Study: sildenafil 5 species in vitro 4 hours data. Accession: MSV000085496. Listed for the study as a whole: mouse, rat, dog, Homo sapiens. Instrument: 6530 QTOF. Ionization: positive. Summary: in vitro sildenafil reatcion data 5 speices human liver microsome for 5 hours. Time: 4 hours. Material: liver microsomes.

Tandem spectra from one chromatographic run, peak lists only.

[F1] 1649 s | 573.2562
large [30-100%]: 573.2557, 343.1385
medium [10-30%]: 501.2247
small [0-10%]: 527.8858, 517.2255, 503.7058, 503.2340, 502.2362, 502.0032, 485.2033, 475.2466, 458.2212, 457.2137, 430.2045, 374.8137, 346.1710, 346.1373, 346.0380, 345.1457, 344.1415, 344.0922, 343.7685, 343.2810, 326.9117, 325.1450, 314.2090, 273.1211, 271.1219, 261.1104, 255.9884, 255.9575, 227.0867, 120.0389, 115.0822, 115.0370, 113.0659

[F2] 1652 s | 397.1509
large [30-100%]: 309.1629, 252.8173, 219.0967, 188.9144, 187.1077, 154.9769, 136.1130, 136.0616, 123.0569, 115.0756
medium [10-30%]: 283.1530, 261.2480, 230.1320, 193.1932, 181.1417, 165.9500, 143.1080, 126.9392, 119.1006

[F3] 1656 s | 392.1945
large [30-100%]: 205.0557, 100.0491
medium [10-30%]: 316.1611, 272.1608, 243.1060, 238.9624, 215.8667, 207.0868, 207.0451, 199.8862, 197.8325, 175.0077, 129.0434, 112.8977
small [0-10%]: 365.6795, 362.1632, 345.4209, 323.9443, 318.0573, 255.2043, 243.0159, 211.0779, 207.1527, 179.0291, 138.0707, 109.9681, 100.1214

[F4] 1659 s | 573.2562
large [30-100%]: 573.2574
medium [10-30%]: 501.2386, 343.1398
small [0-10%]: 569.3171, 503.2278, 502.2289, 483.9985, 476.2249, 458.2053, 457.2112, 418.3655, 409.1613, 365.1817, 347.1765, 346.9750, 346.8553, 344.1595, 343.8070, 343.3789, 343.2663, 325.1195, 289.1263, 271.1248, 129.1044

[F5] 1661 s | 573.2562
large [30-100%]: 573.2546
medium [10-30%]: 501.2352, 343.1395
small [0-10%]: 568.0988, 505.1907, 504.0214, 502.2305, 501.5549, 501.1361, 477.9141, 475.2209, 459.7424, 417.7829, 414.1728, 368.6976, 345.1353, 345.0852, 345.0465, 344.7737, 344.1427, 343.7033, 332.8485, 326.1366, 325.1781, 325.1206, 289.1221, 271.1177, 225.1736, 225.0858, 166.0540, 160.1128, 140.0856, 124.8504, 123.0836, 123.0445, 118.0819

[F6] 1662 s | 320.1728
large [30-100%]: 100.0475
medium [10-30%]: 201.9122, 168.9060, 142.9482, 101.0472
small [0-10%]: 274.9504, 272.8000, 241.1632, 203.8376, 202.9126, 201.9480, 140.9521, 119.0817, 100.9837, 100.1286

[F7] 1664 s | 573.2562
large [30-100%]: 573.2559
medium [10-30%]: 501.2338, 343.1384
small [0-10%]: 548.2477, 529.1953, 502.2348, 501.9865, 501.4471, 485.1989, 471.1844, 457.2700, 457.1945, 436.7876, 429.2172, 409.9271, 394.1590, 385.1907, 385.1607, 345.2052, 345.1320, 345.0422, 344.1481, 336.0536, 325.2790, 289.1430, 281.1473, 271.1221, 269.1072, 253.1024, 205.0947, 193.0908, 141.0650, 126.0365, 109.0254, 108.0197, 104.1040

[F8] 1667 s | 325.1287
large [30-100%]: 283.1194, 220.9154, 202.9044, 132.9277, 123.0848, 117.0594
medium [10-30%]: 325.1305, 204.8945, 204.0194, 203.1103, 176.9509, 171.8492, 165.9117, 138.9936, 138.9658
small [0-10%]: 298.3322, 291.7443, 267.0910, 217.2520, 216.7798, 194.0919, 182.1540, 182.0919, 158.0694, 154.1611

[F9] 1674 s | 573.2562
large [30-100%]: 573.2577
medium [10-30%]: 501.2332, 343.1366
small [0-10%]: 569.8560, 568.6148, 561.9775, 536.4308, 517.2253, 503.2350, 502.2331, 498.3282, 465.8783, 453.7319, 413.1848, 397.2723, 379.9568, 345.3697, 344.1375, 343.8015, 343.7529, 343.6859, 338.1464, 326.1145, 325.1284, 272.1575, 272.1197, 271.1183, 264.0988, 253.1980, 253.1118, 229.1156, 225.0671, 181.0955, 181.0371, 103.0379

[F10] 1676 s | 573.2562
large [30-100%]: 573.2554, 343.1407
medium [10-30%]: 501.2369, 344.1420
small [0-10%]: 503.2316, 503.0708, 502.2341, 501.7355, 486.2147, 485.2018, 458.1787, 440.9923, 430.4176, 413.1800, 407.1589, 407.1005, 369.2995, 361.3686, 355.8655, 343.3804, 328.1482, 325.1227, 271.1224, 255.2226, 255.1235, 191.0707, 140.0671, 125.0242, 119.0854

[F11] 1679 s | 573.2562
large [30-100%]: 573.2556, 343.1376
medium [10-30%]: 501.2338
small [0-10%]: 568.1088, 517.2538, 502.2596, 502.0320, 486.2060, 457.1830, 414.1770, 396.7946, 373.1161, 369.1585, 345.1361, 344.1422, 326.1220, 325.1506, 307.7177, 289.1249, 288.1101, 273.7984, 271.1184, 254.1111, 227.1100, 197.0864, 197.0499, 101.0608, 100.0456

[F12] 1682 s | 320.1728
large [30-100%]: 100.0461
medium [10-30%]: 196.9698, 186.9094, 184.8992, 144.9153, 142.9237, 101.0444
small [0-10%]: 314.6870, 311.3885, 256.8256, 253.7842, 237.8507, 235.7981, 222.9578, 197.0569, 188.8889, 180.0838, 143.8968, 128.8741, 125.0599, 102.9736, 101.0800

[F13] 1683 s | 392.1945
large [30-100%]: 198.8848, 100.0480
medium [10-30%]: 279.9879, 273.1121, 247.1361, 195.7971, 166.0245, 159.0709, 153.0703, 101.0452
small [0-10%]: 367.9216, 338.1662, 333.1788, 333.1212, 286.7999, 279.2004, 257.8703, 207.7808, 198.9645, 198.9305, 192.0966, 190.0225, 184.0595, 177.9126, 170.9170, 158.9094, 142.1850, 118.0316

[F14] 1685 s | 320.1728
large [30-100%]: 216.9085, 126.9489, 120.9494, 100.0473
medium [10-30%]: 277.1952, 198.9243, 188.9021, 188.0379, 185.9192, 184.9121, 173.8754, 125.8630, 110.0674
small [0-10%]: 300.8887, 293.1148, 290.9801, 234.0168, 185.8096, 150.0451, 135.8609, 133.1734

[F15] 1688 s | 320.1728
large [30-100%]: 100.0475
medium [10-30%]: 184.8910, 145.0976, 144.9135
small [0-10%]: 307.9199, 242.7580, 229.9019, 227.2708, 225.1341, 202.9043, 201.8996, 199.1435, 199.0502, 192.8816, 167.1093, 148.9769, 144.9578

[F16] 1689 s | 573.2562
large [30-100%]: 573.2562, 343.1347
medium [10-30%]: 501.2341
small [0-10%]: 569.4254, 502.2403, 485.1991, 476.6732, 457.2183, 451.0735, 431.2282, 429.2283, 413.1697, 387.1671, 374.7575, 367.1568, 344.1353, 343.6742, 271.1199, 264.8460, 253.1060, 238.0716, 217.1076, 194.9344, 179.0885, 169.0490, 133.0845, 123.0518, 115.0790

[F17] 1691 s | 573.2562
large [30-100%]: 573.2545, 343.1418
medium [10-30%]: 501.2299, 344.1313
small [0-10%]: 520.2209, 517.1627, 503.2162, 502.9431, 502.2380, 487.2215, 485.1985, 465.2357, 457.2097, 413.1749, 388.1512, 344.2528, 343.8468, 343.4024, 343.2752, 342.9420, 325.1475, 314.8546, 271.1106, 239.0862, 225.0775, 214.1353, 201.1234, 181.0723, 129.1142, 101.0490

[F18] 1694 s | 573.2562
large [30-100%]: 573.2564, 343.1370
medium [10-30%]: 502.2373, 501.2250
small [0-10%]: 503.8255, 502.6602, 502.4089, 501.5560, 485.1976, 475.2160, 413.1916, 385.1849, 344.1371, 343.8779, 341.1154, 327.1406, 325.1415, 271.1156, 253.1009, 216.0979, 209.0811, 140.0663, 115.0724, 107.0902

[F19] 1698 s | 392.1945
large [30-100%]: 100.0497
medium [10-30%]: 270.8485, 268.8968, 256.9521, 191.9832, 173.0506
small [0-10%]: 305.2638, 268.9701, 257.0274, 256.8647, 250.0092, 207.8634, 192.0213

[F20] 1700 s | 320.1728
large [30-100%]: 100.0467
medium [10-30%]: 200.9253, 174.0946, 155.9923, 131.0835
small [0-10%]: 287.2833, 188.9068, 162.8601, 160.9613, 145.1015, 128.0610, 101.0657

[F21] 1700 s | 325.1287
large [30-100%]: 152.9078, 139.0761, 130.0064, 123.0816, 116.9896, 109.0995
medium [10-30%]: 201.8437, 170.8639, 170.0862, 166.9293, 137.1059, 130.0388, 119.0881
small [0-10%]: 312.9006, 295.1274, 281.0591, 246.7703, 246.7256, 228.2557, 224.2617, 210.7618, 188.9773, 163.0567, 146.8646, 136.9172, 126.0879, 123.0436, 117.0387, 116.0180, 105.0259

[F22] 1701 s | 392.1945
large [30-100%]: 226.8993, 226.8458, 212.9225, 210.9675, 129.0257, 107.0901, 107.0067
medium [10-30%]: 323.0054, 309.1797, 273.8789, 255.8135, 227.0249, 226.9279, 211.0197, 176.9216, 174.9022, 174.8679, 153.0692, 100.9722, 100.8687, 100.0940
small [0-10%]: 233.1771, 227.1586, 213.8817, 175.1743

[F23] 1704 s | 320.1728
large [30-100%]: 196.0689, 171.0640, 140.9485, 128.8719, 123.0556, 107.0873, 101.0617, 100.0539
medium [10-30%]: 202.8818, 198.9308, 184.9029, 137.1002, 132.9710, 129.0740, 119.0822, 101.1280, 100.8823
small [0-10%]: 284.7854, 235.0885, 199.0550, 196.1419, 166.0306, 123.9577, 100.1182

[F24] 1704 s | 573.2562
large [30-100%]: 573.2543
medium [10-30%]: 501.2406, 344.1435, 343.1380
small [0-10%]: 504.3567, 502.2395, 501.5303, 487.2646, 487.2134, 485.1970, 458.1985, 457.1976, 440.9923, 429.1980, 413.1928, 345.0479, 344.9649, 344.0656, 344.0288, 343.2308, 329.1534, 325.2242, 325.1218, 294.0245, 272.1165, 271.1744, 271.1172, 253.8471, 253.0938, 115.0716, 100.0501

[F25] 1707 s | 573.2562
large [30-100%]: 573.2569
medium [10-30%]: 501.2300, 343.1396
small [0-10%]: 570.7935, 568.3817, 529.2234, 502.7533, 502.2130, 502.0912, 501.6792, 501.4696, 501.0293, 485.1964, 436.9458, 345.1993, 344.2408, 344.1421, 325.1324, 290.1475, 289.1281, 275.0208, 272.1060, 271.3000, 271.1893, 271.1057, 269.1023, 253.1018, 194.0012, 165.8168, 153.1129, 153.0477, 140.0785, 130.0593, 121.0645, 100.0499

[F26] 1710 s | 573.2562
large [30-100%]: 573.2565
medium [10-30%]: 501.2287, 343.1397
small [0-10%]: 502.2328, 501.9259, 485.2189, 475.1985, 457.2024, 430.1946, 429.2138, 418.7980, 361.1570, 357.0970, 349.7631, 348.8390, 344.1248, 343.9033, 343.8472, 343.3706, 343.2319, 326.2409, 326.1455, 289.1309, 284.0549, 283.1494, 272.1397, 271.9199, 271.7612, 271.1140, 253.0983, 219.1005, 179.0751, 171.0370, 151.0920, 125.1064

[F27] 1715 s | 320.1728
large [30-100%]: 202.9135, 182.9187, 100.0469
medium [10-30%]: 235.0975, 214.8722, 184.8939, 158.9715, 156.8900, 140.9603, 102.0538
small [0-10%]: 309.3480, 295.8461, 286.7016, 277.0999, 252.1236, 240.7376, 223.2071, 186.0515, 168.9717, 168.9252, 158.0926, 150.9862, 150.9485, 147.1561, 133.0261, 127.0865, 127.0617, 100.1297

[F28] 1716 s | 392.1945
large [30-100%]: 262.8438, 100.0474
medium [10-30%]: 303.7910, 256.9062, 155.0640, 150.0598, 137.0558, 125.0589
small [0-10%]: 344.9955, 322.8017, 299.0644, 285.0462, 253.2727, 246.8827, 232.8670, 198.8834, 196.9027, 156.0932, 155.9942, 139.1839, 137.1239, 137.0899

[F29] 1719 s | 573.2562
large [30-100%]: 573.2557, 343.1394
medium [10-30%]: 501.2287, 344.1353
small [0-10%]: 529.2101, 502.2458, 486.2008, 485.1927, 403.2019, 344.3170, 341.1347, 325.1279, 324.8331, 307.7492, 283.1455, 279.1429, 271.1140, 171.0694, 158.0935, 153.0469, 139.0717, 133.0862

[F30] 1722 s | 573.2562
large [30-100%]: 573.2555, 343.1385
medium [10-30%]: 271.1139
small [0-10%]: 502.4142, 502.2352, 501.2365, 487.4444, 486.2196, 485.1842, 423.1913, 413.1866, 386.8121, 345.1504, 344.1404, 343.9634, 343.3060, 325.1437, 313.1237, 310.8205, 141.1503, 125.0912

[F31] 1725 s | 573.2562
large [30-100%]: 573.2552
medium [10-30%]: 501.2319, 343.1443
small [0-10%]: 561.3094, 555.2719, 546.2164, 532.6877, 504.8175, 502.2514, 502.1496, 501.8573, 499.2548, 489.2730, 485.1732, 485.0889, 475.2150, 466.0706, 413.1619, 405.9077, 351.0840, 345.1451, 344.1445, 343.7222, 343.2765, 327.1644, 325.1249, 303.1868, 297.1678, 287.1015, 272.1172, 271.1243, 254.0365, 239.1181, 234.1835, 159.0795, 106.0741

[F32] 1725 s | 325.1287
large [30-100%]: 194.8772, 191.0828, 180.8731, 180.1792, 172.8565, 162.1302, 159.1181, 147.0784, 117.0665
medium [10-30%]: 220.9222, 202.9100, 185.0310, 183.0786, 172.8899, 140.0673
small [0-10%]: 204.9273, 192.8829, 183.1292, 180.9799, 159.0755

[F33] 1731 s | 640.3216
large [30-100%]: 585.2563, 573.2667, 531.0825, 136.0667, 100.0480
medium [10-30%]: 440.1887, 363.1367, 330.1646, 318.1818, 250.1265, 237.0787, 215.0776, 175.0681, 117.9514, 112.0863
small [0-10%]: 636.1826, 574.2575, 573.7472, 568.8549, 566.9417, 563.3773, 539.3306, 487.2560, 467.8365, 363.2425, 357.1686, 342.7198, 342.1554, 322.1669, 310.8940, 307.2365, 295.2064, 245.1184, 215.1393, 189.7775, 171.0666

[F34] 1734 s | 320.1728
large [30-100%]: 125.0602, 104.0483, 100.0470
medium [10-30%]: 220.9196, 218.1085, 118.0744, 111.0818
small [0-10%]: 305.8641, 278.0346, 223.1130, 214.9883, 202.9041, 170.2004, 167.2055, 140.1769, 118.1062, 101.0551

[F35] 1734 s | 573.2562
large [30-100%]: 573.2535, 343.1363
medium [10-30%]: 501.2352
small [0-10%]: 515.2101, 502.3063, 502.2397, 485.7800, 485.2118, 485.1523, 463.1657, 458.2131, 457.2008, 413.1846, 397.1561, 394.7817, 385.2008, 345.1779, 344.6979, 344.1420, 343.2395, 325.1236, 289.1128, 287.7325, 271.1080, 255.1373, 253.0996, 241.0869, 219.0850, 213.0735, 181.0732, 166.0528, 130.0987, 120.0768

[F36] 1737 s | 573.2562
large [30-100%]: 573.2546
medium [10-30%]: 343.1390
small [0-10%]: 567.1227, 502.2220, 501.6572, 501.2350, 470.0875, 447.1398, 416.9394, 413.1878, 403.0981, 346.1557, 344.1513, 343.9614, 341.1406, 325.1365, 309.7408, 273.1302, 272.1140, 271.1244, 268.0057, 267.0875, 261.0810, 254.0459, 253.1014, 228.1763, 155.0655, 140.0638

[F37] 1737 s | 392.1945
large [30-100%]: 100.0511
medium [10-30%]: 345.8191, 232.8665, 220.0575, 195.0641, 189.0013, 160.9726, 129.0764, 124.0745
small [0-10%]: 373.1060, 368.9068, 364.0502, 350.8790, 347.8937, 345.9219, 274.8693, 232.9149, 231.8755, 198.8776, 195.8764, 194.2129, 190.8769, 189.0248, 174.1228, 127.1392, 100.1112

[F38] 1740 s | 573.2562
large [30-100%]: 573.2543
medium [10-30%]: 501.2381, 343.1396
small [0-10%]: 529.2877, 529.2122, 502.5573, 502.4424, 502.2369, 501.3445, 497.2114, 486.1891, 485.2047, 457.2079, 446.6750, 429.2640, 429.2092, 414.1958, 413.1804, 409.8626, 369.1471, 345.1449, 344.3893, 344.3383, 344.1381, 343.7755, 331.8614, 325.1148, 281.1503, 273.1140, 271.1150, 253.1078, 204.0254, 184.9709, 161.0935, 152.0239, 151.9978

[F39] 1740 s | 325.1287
large [30-100%]: 204.9522, 182.1049, 174.9655, 164.8748, 164.8232, 124.9847, 119.0823
medium [10-30%]: 272.7511, 248.9032, 202.9125, 201.8915, 168.8653, 156.9579, 150.0795
small [0-10%]: 263.9288, 240.0098, 195.1155, 188.1226, 159.9371, 159.8863, 158.9095, 150.9932, 150.1222, 115.0406

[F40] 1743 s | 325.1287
large [30-100%]: 220.9150, 210.8979, 202.8987, 184.9025, 166.9518, 165.1186, 123.0793, 112.9521
medium [10-30%]: 321.7124, 316.1306, 310.8803, 297.1272, 292.9923, 257.9091, 244.8802, 235.8070, 223.0711, 176.0085, 142.0417, 141.9666, 137.9580, 130.0430, 124.0589
